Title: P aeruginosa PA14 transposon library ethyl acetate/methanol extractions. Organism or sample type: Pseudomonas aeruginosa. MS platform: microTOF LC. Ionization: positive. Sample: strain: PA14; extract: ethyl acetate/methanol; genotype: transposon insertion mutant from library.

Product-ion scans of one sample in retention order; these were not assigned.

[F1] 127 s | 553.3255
# mass/charge | Int.
70.067 | 37
147.073 | 112
169.127 | 36
183.146 | 158
196.060 | 40
197.129 | 53
201.125 | 31
208.097 | 23
211.142 | 230
212.102 | 227
213.089 | 77
227.102 | 70
229.149 | 72
230.109 | 44
241.144 | 20
244.127 | 1000
245.132 | 75
246.134 | 26
310.131 | 41
310.208 | 60
327.165 | 105
343.190 | 71
440.250 | 22
553.331 | 28

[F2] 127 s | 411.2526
# mass/charge | Int.
99.056 | 33
116.072 | 160
139.088 | 42
154.055 | 49
171.154 | 60
172.148 | 67
178.134 | 33
181.098 | 53
195.984 | 39
199.130 | 56
201.122 | 42
210.078 | 54
213.122 | 1000
217.046 | 47
221.100 | 53
223.146 | 54
226.155 | 47
234.074 | 61
235.100 | 35
238.129 | 60
244.128 | 37
247.185 | 61
249.107 | 37
263.108 | 102
267.104 | 35
270.123 | 37
283.110 | 42
290.146 | 33
294.134 | 67
300.685 | 53
326.197 | 46
335.149 | 56
346.175 | 42
370.197 | 46
385.174 | 39

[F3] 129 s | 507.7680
# mass/charge | Int.
70.064 | 78
110.069 | 258
155.090 | 163
169.139 | 76
171.143 | 286
173.091 | 83
180.112 | 152
181.093 | 100
191.079 | 184
197.130 | 109
208.106 | 197
213.122 | 617
217.118 | 1000
218.121 | 105
235.118 | 324
237.116 | 102
249.097 | 109
266.123 | 265
267.127 | 116
272.134 | 116
300.142 | 117
302.164 | 89
314.170 | 783
315.171 | 125
327.158 | 88
328.183 | 90
345.168 | 229
346.153 | 291
351.187 | 102
363.178 | 469
364.181 | 97
446.208 | 123
473.229 | 182
474.209 | 381
475.212 | 231
491.231 | 84

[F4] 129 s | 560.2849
# mass/charge | Int.
70.064 | 76
86.097 | 32
102.054 | 32
140.075 | 40
141.079 | 21
158.079 | 38
168.066 | 27
169.099 | 42
185.087 | 53
187.096 | 24
197.096 | 21
199.108 | 24
200.111 | 34
201.085 | 26
203.101 | 330
204.114 | 60
205.101 | 36
211.148 | 38
212.101 | 62
217.118 | 1000
218.123 | 61
231.096 | 581
232.097 | 45
244.133 | 51
245.113 | 192
247.105 | 36
251.130 | 24
263.140 | 38
298.160 | 24
316.171 | 22
329.183 | 27
330.199 | 56
344.186 | 36
360.197 | 32
361.186 | 21
462.221 | 21

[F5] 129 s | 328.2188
# mass/charge | Int.
70.064 | 207
72.080 | 84
84.041 | 36
86.095 | 48
128.113 | 31
146.021 | 40
151.118 | 35
153.131 | 31
156.103 | 32
165.126 | 31
169.134 | 75
170.135 | 29
180.111 | 43
181.088 | 28
183.148 | 152
185.166 | 107
197.135 | 30
207.101 | 29
208.104 | 144
209.093 | 39
211.143 | 76
213.124 | 70
215.139 | 385
216.141 | 93
217.122 | 39
224.128 | 44
225.131 | 49
229.154 | 1000
230.157 | 108
231.154 | 33
249.124 | 29
275.229 | 29
303.200 | 28
321.194 | 39
322.211 | 29
326.149 | 29

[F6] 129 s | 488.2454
# mass/charge | Int.
70.065 | 265
86.093 | 103
120.081 | 227
128.055 | 94
132.112 | 86
147.075 | 260
157.100 | 139
159.080 | 109
194.124 | 80
197.127 | 127
203.098 | 156
212.114 | 86
215.079 | 83
217.134 | 672
227.098 | 91
227.173 | 89
243.127 | 271
244.131 | 1000
245.127 | 543
246.110 | 80
253.104 | 94
261.123 | 103
281.183 | 80
312.168 | 89
323.178 | 77
324.162 | 147
325.220 | 171
341.180 | 761
342.181 | 115
344.192 | 97
345.162 | 106
377.157 | 80
393.173 | 86
402.198 | 91
406.235 | 94
426.236 | 83

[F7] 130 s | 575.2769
# mass/charge | Int.
98.056 | 96
115.085 | 107
120.080 | 295
126.053 | 179
144.094 | 99
171.101 | 119
180.103 | 116
181.099 | 99
188.140 | 102
195.109 | 209
197.119 | 93
198.123 | 170
215.138 | 149
217.134 | 564
218.135 | 143
223.156 | 137
224.147 | 122
226.112 | 382
244.132 | 224
245.125 | 507
251.140 | 102
262.107 | 116
309.056 | 102
313.148 | 96
314.135 | 99
324.170 | 107
331.158 | 603
332.181 | 152
342.171 | 230
359.196 | 116
391.393 | 110
428.212 | 1000
429.213 | 140
447.251 | 104
519.290 | 102
558.277 | 119

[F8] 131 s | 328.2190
# mass/charge | Int.
70.065 | 164
71.069 | 70
72.083 | 26
73.082 | 52
79.057 | 24
86.093 | 177
98.056 | 51
112.076 | 36
116.069 | 24
121.049 | 27
128.106 | 25
169.130 | 33
172.045 | 41
180.114 | 59
181.104 | 37
183.147 | 151
184.157 | 41
185.163 | 48
190.034 | 22
197.126 | 36
198.132 | 28
204.089 | 29
210.098 | 48
211.146 | 42
212.107 | 23
213.121 | 48
215.138 | 707
216.144 | 106
228.158 | 26
229.155 | 1000
230.158 | 114
231.149 | 26
232.158 | 31
238.121 | 33
252.172 | 31
273.161 | 22

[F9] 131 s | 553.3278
# mass/charge | Int.
147.074 | 84
183.150 | 106
211.144 | 206
212.144 | 23
227.103 | 47
229.153 | 29
244.130 | 1000
245.131 | 67
310.214 | 28
343.199 | 25
440.254 | 21

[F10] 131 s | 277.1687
# mass/charge | Int.
68.049 | 99
70.064 | 352
71.067 | 102
82.066 | 118
84.054 | 74
86.094 | 346
98.061 | 190
101.084 | 63
120.081 | 96
125.072 | 80
130.046 | 220
135.059 | 80
137.062 | 93
138.083 | 69
142.104 | 146
147.073 | 159
148.081 | 80
152.107 | 71
153.131 | 63
164.063 | 85
167.081 | 71
168.163 | 80
169.130 | 104
174.057 | 88
181.125 | 102
183.147 | 1000
194.142 | 74
197.120 | 80
201.059 | 88
207.188 | 102
211.013 | 91
211.141 | 461
227.099 | 179
229.051 | 88
241.150 | 82
244.125 | 71

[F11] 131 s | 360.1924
# mass/charge | Int.
84.047 | 62
104.053 | 122
105.057 | 60
116.072 | 73
132.083 | 81
138.091 | 86
144.125 | 70
153.115 | 94
157.084 | 96
159.056 | 120
169.073 | 86
181.105 | 148
188.132 | 65
197.132 | 83
207.069 | 49
209.129 | 68
215.132 | 114
217.132 | 101
218.128 | 99
223.156 | 88
227.097 | 83
229.151 | 1000
230.155 | 218
231.188 | 62
246.135 | 55
247.106 | 65
259.143 | 65
263.161 | 81
302.147 | 70
303.168 | 68
312.191 | 70
339.208 | 73
340.125 | 86
349.094 | 52

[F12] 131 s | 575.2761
# mass/charge | Int.
68.049 | 110
101.071 | 167
120.076 | 215
126.053 | 155
147.110 | 110
195.108 | 251
198.120 | 260
199.117 | 96
209.089 | 319
211.140 | 209
213.121 | 125
215.117 | 102
216.103 | 143
217.134 | 1000
224.157 | 99
226.117 | 424
229.148 | 128
244.139 | 128
245.125 | 394
246.135 | 122
251.151 | 107
301.151 | 146
314.155 | 203
323.163 | 188
331.162 | 860
332.158 | 137
343.164 | 99
362.155 | 170
376.147 | 131
415.201 | 164
428.217 | 827
429.216 | 311
430.207 | 99
447.250 | 149
517.013 | 110
530.296 | 137

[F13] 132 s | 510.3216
# mass/charge | Int.
72.083 | 114
119.044 | 69
152.107 | 73
169.129 | 108
171.145 | 191
179.080 | 89
183.149 | 96
185.119 | 106
191.081 | 135
192.087 | 100
199.148 | 179
208.112 | 73
209.090 | 98
211.143 | 123
213.123 | 1000
214.125 | 173
217.115 | 461
227.183 | 87
235.118 | 94
236.128 | 139
237.138 | 69
252.152 | 87
264.134 | 81
266.135 | 137
283.095 | 89
284.125 | 100
314.168 | 195
324.083 | 77
337.192 | 94
340.195 | 71
345.170 | 112
346.165 | 108
363.173 | 218
415.208 | 139
473.227 | 79
475.196 | 77

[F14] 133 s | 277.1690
# mass/charge | Int.
70.065 | 423
84.042 | 196
85.025 | 74
86.097 | 327
87.107 | 62
92.060 | 84
98.058 | 166
100.070 | 96
101.071 | 68
121.077 | 80
122.096 | 74
126.058 | 64
130.046 | 397
137.075 | 235
147.074 | 429
152.115 | 76
154.079 | 66
157.156 | 64
165.131 | 158
167.148 | 120
169.133 | 563
170.127 | 98
181.096 | 164
182.089 | 104
183.148 | 1000
184.151 | 98
194.115 | 136
197.123 | 102
198.132 | 72
211.148 | 828
212.142 | 96
227.102 | 427
236.079 | 68
244.129 | 251
264.203 | 112
265.215 | 76

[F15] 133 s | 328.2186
# mass/charge | Int.
70.063 | 167
72.077 | 36
84.041 | 39
84.082 | 59
86.094 | 304
116.065 | 43
118.086 | 51
138.090 | 36
143.987 | 47
146.027 | 59
166.127 | 34
167.114 | 44
169.134 | 133
170.135 | 47
180.045 | 37
183.149 | 184
184.157 | 51
196.074 | 64
197.128 | 51
208.093 | 50
209.082 | 40
211.125 | 41
215.139 | 1000
216.145 | 137
226.118 | 47
229.158 | 244
230.149 | 96
236.059 | 37
240.082 | 36
248.099 | 44
268.116 | 40
276.171 | 56
285.087 | 46
294.112 | 50
297.159 | 44
322.178 | 57

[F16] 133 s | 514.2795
# mass/charge | Int.
127.086 | 52
132.102 | 48
155.080 | 331
159.078 | 77
169.132 | 338
182.044 | 58
187.071 | 180
197.127 | 299
198.126 | 47
199.110 | 38
213.118 | 96
215.132 | 74
226.118 | 55
229.149 | 125
239.016 | 40
243.133 | 295
244.129 | 90
254.152 | 50
256.129 | 98
261.142 | 61
266.118 | 50
284.124 | 1000
285.124 | 77
300.153 | 69
301.145 | 45
302.135 | 188
318.163 | 95
355.188 | 68
369.208 | 38
383.190 | 64
397.203 | 104
398.212 | 43
401.196 | 39
415.218 | 876
416.218 | 156
447.472 | 38

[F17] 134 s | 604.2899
# mass/charge | Int.
70.065 | 104
116.069 | 106
136.076 | 284
169.130 | 718
181.095 | 61
197.128 | 480
198.123 | 78
201.122 | 135
209.092 | 65
211.142 | 68
227.101 | 612
228.106 | 78
229.125 | 198
233.128 | 943
234.127 | 61
244.124 | 113
245.120 | 143
261.123 | 643
262.122 | 203
264.175 | 62
308.171 | 91
314.181 | 123
326.173 | 1000
327.183 | 129
342.186 | 106
360.189 | 488
361.200 | 179
390.162 | 100
441.237 | 253
443.230 | 65
461.237 | 259
472.225 | 68
489.235 | 560
490.226 | 90
491.237 | 106
576.094 | 69

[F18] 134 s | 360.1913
# mass/charge | Int.
70.067 | 76
84.047 | 35
86.095 | 43
98.056 | 44
104.052 | 145
116.072 | 178
125.043 | 43
147.048 | 35
166.045 | 44
169.123 | 36
183.155 | 43
184.088 | 47
187.088 | 32
200.066 | 32
213.130 | 32
216.090 | 37
217.131 | 39
219.014 | 32
223.080 | 44
227.135 | 36
229.155 | 1000
230.155 | 92
236.010 | 40
242.151 | 32
243.137 | 70
247.111 | 51
249.114 | 39
250.121 | 47
263.131 | 87
269.140 | 43
289.344 | 37
313.182 | 44
317.132 | 46
327.177 | 36
341.159 | 42
347.238 | 39

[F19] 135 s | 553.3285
# mass/charge | Int.
130.048 | 27
147.075 | 115
169.132 | 42
183.149 | 125
197.128 | 23
211.144 | 185
227.104 | 46
229.153 | 25
244.130 | 1000
245.127 | 83
292.202 | 24
310.213 | 49
343.193 | 25
553.331 | 22

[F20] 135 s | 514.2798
# mass/charge | Int.
70.066 | 103
127.085 | 145
141.069 | 45
155.080 | 242
159.076 | 186
169.130 | 215
170.136 | 59
181.090 | 41
187.071 | 142
197.126 | 287
198.127 | 50
213.125 | 53
217.141 | 41
226.115 | 65
229.154 | 278
241.127 | 42
243.132 | 409
244.128 | 50
254.152 | 252
256.129 | 80
261.137 | 89
284.124 | 1000
285.121 | 76
286.131 | 90
302.136 | 74
306.105 | 53
328.154 | 58
356.200 | 42
369.211 | 92
383.189 | 84
397.212 | 84
398.207 | 50
415.220 | 787
416.226 | 106
417.222 | 45
514.281 | 125

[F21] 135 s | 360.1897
# mass/charge | Int.
70.066 | 145
84.082 | 37
86.099 | 44
104.054 | 106
109.100 | 31
114.096 | 31
120.075 | 39
138.091 | 42
139.119 | 32
151.118 | 32
165.061 | 30
169.073 | 31
170.061 | 31
178.075 | 49
183.144 | 69
186.109 | 39
195.111 | 46
201.143 | 39
212.137 | 45
213.124 | 38
215.077 | 60
217.133 | 124
228.135 | 31
229.154 | 1000
230.155 | 60
241.112 | 48
247.115 | 70
248.117 | 42
257.126 | 51
263.137 | 62
284.195 | 44
289.149 | 32
300.200 | 38
310.133 | 39
342.173 | 39
349.082 | 35

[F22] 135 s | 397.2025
# mass/charge | Int.
70.066 | 38
85.037 | 44
101.071 | 38
110.068 | 90
120.083 | 45
129.103 | 41
137.066 | 65
143.116 | 118
155.093 | 141
158.061 | 56
169.065 | 49
181.090 | 63
183.148 | 132
184.148 | 41
206.107 | 60
211.078 | 44
217.122 | 75
225.137 | 42
228.087 | 39
229.152 | 1000
230.152 | 53
231.101 | 48
246.135 | 42
247.076 | 42
249.093 | 103
267.121 | 41
294.178 | 55
296.154 | 63
302.174 | 56
306.194 | 59
316.179 | 60
317.177 | 44
326.152 | 44
328.146 | 48
362.257 | 41
363.189 | 41

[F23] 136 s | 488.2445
# mass/charge | Int.
70.063 | 170
98.062 | 64
114.051 | 61
120.081 | 160
147.075 | 80
163.078 | 60
167.147 | 50
174.099 | 55
183.146 | 116
186.082 | 49
189.138 | 88
194.088 | 55
195.164 | 53
198.123 | 88
201.129 | 77
203.152 | 55
211.143 | 83
217.133 | 763
218.136 | 193
228.117 | 52
229.157 | 82
233.125 | 49
244.127 | 1000
245.120 | 390
246.124 | 57
261.128 | 68
263.134 | 61
272.150 | 49
279.130 | 61
287.158 | 46
296.150 | 79
303.712 | 47
324.152 | 77
332.200 | 47
341.182 | 670
342.178 | 138

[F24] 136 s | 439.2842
# mass/charge | Int.
70.065 | 78
85.084 | 70
86.093 | 347
129.096 | 60
152.107 | 78
155.113 | 83
181.142 | 80
183.149 | 508
184.151 | 62
190.121 | 65
197.164 | 62
200.133 | 86
211.143 | 446
212.114 | 75
213.124 | 285
214.192 | 73
215.154 | 78
225.017 | 62
226.156 | 75
229.153 | 1000
230.148 | 96
233.121 | 70
244.129 | 80
305.146 | 83
319.122 | 78
320.113 | 65
321.118 | 88
324.221 | 75
326.209 | 526
327.210 | 75
344.129 | 83
357.204 | 73
374.146 | 62
375.170 | 83
421.171 | 73
437.222 | 101

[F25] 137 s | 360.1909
# mass/charge | Int.
70.065 | 40
86.092 | 28
104.053 | 104
120.083 | 20
181.094 | 22
183.148 | 41
201.106 | 28
217.132 | 115
229.155 | 1000
230.158 | 81
263.142 | 40
312.197 | 20

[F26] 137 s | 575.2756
# mass/charge | Int.
70.063 | 98
120.080 | 79
147.063 | 52
171.076 | 56
175.088 | 64
198.122 | 86
199.071 | 66
201.120 | 53
211.141 | 69
212.135 | 50
216.097 | 179
217.132 | 1000
218.132 | 105
226.119 | 428
227.114 | 76
229.126 | 51
230.109 | 120
234.107 | 117
244.130 | 121
245.129 | 456
246.129 | 77
251.152 | 93
314.134 | 104
315.133 | 54
323.171 | 117
324.163 | 67
331.161 | 663
342.182 | 64
376.188 | 54
385.226 | 54
428.216 | 759
429.219 | 210
430.220 | 52
442.236 | 55
470.238 | 110
575.277 | 161

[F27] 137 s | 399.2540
# mass/charge | Int.
70.060 | 72
72.078 | 104
86.099 | 44
96.040 | 27
127.126 | 39
143.114 | 124
144.117 | 43
155.093 | 65
163.011 | 35
175.068 | 32
180.114 | 30
182.027 | 30
183.153 | 33
195.075 | 28
203.052 | 28
211.143 | 33
212.145 | 43
213.123 | 91
223.080 | 28
228.126 | 35
229.153 | 1000
229.736 | 28
230.157 | 133
231.159 | 76
247.126 | 40
249.104 | 43
255.187 | 28
265.098 | 30
279.071 | 29
283.175 | 33
293.162 | 32
296.150 | 32
301.184 | 46
326.094 | 32
378.164 | 46
383.164 | 30

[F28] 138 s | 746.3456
# mass/charge | Int.
120.083 | 76
132.075 | 76
139.089 | 79
144.064 | 73
147.105 | 201
179.063 | 111
185.086 | 82
195.076 | 351
201.104 | 90
202.091 | 87
211.143 | 87
217.136 | 484
218.132 | 98
226.155 | 171
229.154 | 90
244.164 | 1000
245.125 | 130
259.066 | 201
326.163 | 136
328.135 | 130
328.227 | 130
341.183 | 147
350.179 | 79
357.204 | 73
366.236 | 76
383.189 | 76
415.227 | 130
431.662 | 125
441.251 | 76
488.279 | 293
489.257 | 76
556.271 | 103
598.274 | 82
656.325 | 76
682.359 | 397
683.357 | 277

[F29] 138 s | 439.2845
# mass/charge | Int.
86.093 | 197
98.056 | 77
106.052 | 83
110.074 | 105
116.072 | 328
117.073 | 85
121.084 | 83
150.015 | 103
155.085 | 83
165.101 | 94
183.145 | 669
184.153 | 140
185.165 | 148
200.138 | 91
211.143 | 846
212.098 | 83
213.122 | 561
214.043 | 111
214.131 | 85
215.135 | 151
217.103 | 88
229.152 | 1000
231.110 | 85
235.149 | 97
255.167 | 91
258.098 | 91
284.120 | 94
323.188 | 85
324.226 | 105
326.206 | 823
328.123 | 105
341.242 | 108
374.146 | 91
384.713 | 94
392.264 | 85
437.246 | 105

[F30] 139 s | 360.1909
# mass/charge | Int.
70.065 | 109
86.098 | 20
98.060 | 21
104.050 | 125
181.098 | 53
183.149 | 37
201.102 | 44
229.154 | 1000
230.156 | 126
263.138 | 28
312.193 | 40

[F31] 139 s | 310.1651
# mass/charge | Int.
70.063 | 148
84.079 | 133
98.062 | 58
100.016 | 70
104.045 | 56
107.052 | 67
110.067 | 90
120.078 | 353
125.068 | 56
129.100 | 157
130.085 | 101
137.073 | 49
147.110 | 382
148.116 | 90
153.096 | 94
171.034 | 47
179.088 | 94
181.102 | 54
183.094 | 63
201.122 | 65
207.142 | 47
209.130 | 74
211.115 | 54
217.133 | 676
218.150 | 65
219.127 | 85
225.102 | 58
227.155 | 90
228.096 | 67
229.079 | 61
237.147 | 56
244.166 | 1000
245.133 | 101
249.093 | 61
300.169 | 256
301.175 | 83

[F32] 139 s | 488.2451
# mass/charge | Int.
70.067 | 254
100.067 | 54
120.080 | 372
121.083 | 74
126.057 | 65
130.046 | 51
147.074 | 289
155.077 | 51
166.057 | 51
174.007 | 52
183.144 | 97
189.129 | 79
194.035 | 46
195.111 | 116
199.102 | 48
211.146 | 193
217.131 | 878
218.132 | 104
219.157 | 49
227.107 | 121
233.126 | 186
234.117 | 52
235.129 | 46
244.127 | 1000
245.121 | 720
246.134 | 162
247.165 | 62
261.129 | 97
279.133 | 100
324.147 | 109
341.181 | 878
342.179 | 165
404.079 | 54
442.268 | 48
445.222 | 49
446.191 | 64

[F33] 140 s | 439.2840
# mass/charge | Int.
70.062 | 125
71.063 | 53
86.091 | 174
93.947 | 66
98.058 | 98
104.046 | 92
117.063 | 51
122.053 | 55
129.103 | 57
167.122 | 98
183.053 | 115
183.146 | 510
184.152 | 160
188.079 | 53
201.122 | 84
205.110 | 80
211.141 | 656
212.140 | 55
213.121 | 203
225.102 | 55
226.105 | 70
227.086 | 64
228.132 | 70
229.154 | 1000
230.121 | 100
244.154 | 107
245.125 | 61
251.150 | 53
283.131 | 57
284.151 | 61
287.136 | 53
315.148 | 64
324.220 | 80
326.205 | 461
361.190 | 92
379.156 | 74

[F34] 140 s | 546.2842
# mass/charge | Int.
70.063 | 44
72.082 | 52
79.909 | 24
116.067 | 133
136.074 | 153
143.119 | 41
164.072 | 81
170.052 | 49
171.112 | 88
187.066 | 27
197.122 | 35
213.120 | 36
216.127 | 23
229.118 | 25
230.142 | 24
233.128 | 1000
234.128 | 116
245.115 | 23
261.122 | 575
262.126 | 123
268.169 | 53
269.156 | 29
279.135 | 289
280.130 | 36
299.140 | 23
306.149 | 22
332.153 | 36
337.152 | 37
343.152 | 23
344.144 | 24
346.169 | 22
357.209 | 25
376.181 | 170
377.181 | 49
410.124 | 27
517.301 | 22

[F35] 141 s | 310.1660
# mass/charge | Int.
70.064 | 191
71.069 | 53
84.082 | 280
104.050 | 289
112.078 | 108
115.086 | 50
120.079 | 425
129.101 | 240
130.084 | 88
131.088 | 50
147.113 | 502
148.116 | 80
150.078 | 71
170.102 | 53
181.109 | 55
183.114 | 53
189.051 | 53
197.102 | 55
203.071 | 55
208.143 | 61
209.124 | 91
210.070 | 51
211.078 | 106
217.132 | 955
218.129 | 154
222.034 | 48
226.158 | 313
227.146 | 131
244.166 | 1000
245.133 | 275
246.136 | 81
263.161 | 56
264.123 | 61
300.173 | 108
301.167 | 70
305.180 | 53

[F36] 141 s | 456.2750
# mass/charge | Int.
70.064 | 41
83.056 | 41
84.041 | 42
86.095 | 76
98.062 | 77
101.067 | 63
115.084 | 93
120.083 | 76
129.068 | 53
132.096 | 44
133.117 | 41
147.079 | 41
157.065 | 38
169.135 | 86
195.111 | 38
197.065 | 53
197.128 | 205
198.121 | 252
214.141 | 45
226.117 | 1000
227.121 | 110
242.151 | 495
243.134 | 376
244.134 | 66
260.160 | 290
261.158 | 48
263.136 | 107
307.179 | 97
325.190 | 52
326.970 | 56
340.189 | 263
341.185 | 82
357.212 | 635
358.222 | 172
360.201 | 88
453.208 | 44

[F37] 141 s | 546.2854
# mass/charge | Int.
70.071 | 26
72.077 | 37
99.062 | 28
116.070 | 41
136.074 | 112
137.081 | 29
143.115 | 69
159.088 | 30
169.098 | 32
171.116 | 93
180.105 | 24
196.074 | 44
213.102 | 45
215.123 | 51
225.105 | 34
227.097 | 29
229.154 | 38
233.128 | 1000
234.132 | 211
243.143 | 35
244.128 | 37
261.125 | 562
262.126 | 231
268.169 | 35
273.105 | 78
279.135 | 270
280.130 | 56
312.168 | 29
314.181 | 45
331.179 | 26
332.159 | 40
333.678 | 29
358.231 | 29
376.189 | 125
377.178 | 54
544.284 | 25

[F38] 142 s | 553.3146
# mass/charge | Int.
87.053 | 76
122.075 | 70
126.051 | 58
136.075 | 127
167.079 | 114
183.151 | 73
184.106 | 129
193.130 | 71
211.144 | 286
212.101 | 495
213.120 | 167
227.177 | 73
229.155 | 1000
230.118 | 369
231.109 | 96
239.142 | 106
244.133 | 131
245.112 | 328
246.112 | 156
266.132 | 61
283.143 | 132
297.190 | 139
298.146 | 61
308.162 | 209
309.145 | 248
314.176 | 96
317.166 | 63
325.182 | 207
326.180 | 283
329.182 | 70
343.194 | 104
385.176 | 60
422.245 | 70
423.225 | 93
440.253 | 227
516.766 | 61

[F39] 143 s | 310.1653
# mass/charge | Int.
70.064 | 241
71.072 | 27
84.077 | 67
85.083 | 58
91.053 | 32
98.062 | 28
103.050 | 59
104.053 | 64
120.080 | 283
129.103 | 144
130.085 | 193
131.059 | 36
146.060 | 31
147.112 | 381
151.092 | 40
153.100 | 30
171.051 | 37
173.134 | 27
179.038 | 27
181.095 | 62
186.091 | 32
209.134 | 50
217.130 | 475
226.155 | 171
227.136 | 105
242.151 | 36
244.164 | 1000
245.149 | 43
246.169 | 89
254.119 | 41
255.116 | 53
272.119 | 31
282.150 | 29
294.189 | 28
300.170 | 198
301.172 | 28

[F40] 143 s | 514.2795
# mass/charge | Int.
111.046 | 25
117.077 | 20
147.133 | 20
155.094 | 20
159.077 | 64
162.101 | 23
169.130 | 26
171.077 | 20
183.149 | 64
187.071 | 172
195.067 | 22
197.129 | 21
213.111 | 21
215.138 | 27
221.123 | 22
229.155 | 1000
230.158 | 103
231.156 | 29
241.117 | 27
243.134 | 31
251.141 | 21
275.145 | 24
278.113 | 23
284.112 | 21
286.154 | 24
287.147 | 21
326.198 | 34
335.144 | 21
355.195 | 23
410.874 | 21
411.236 | 20
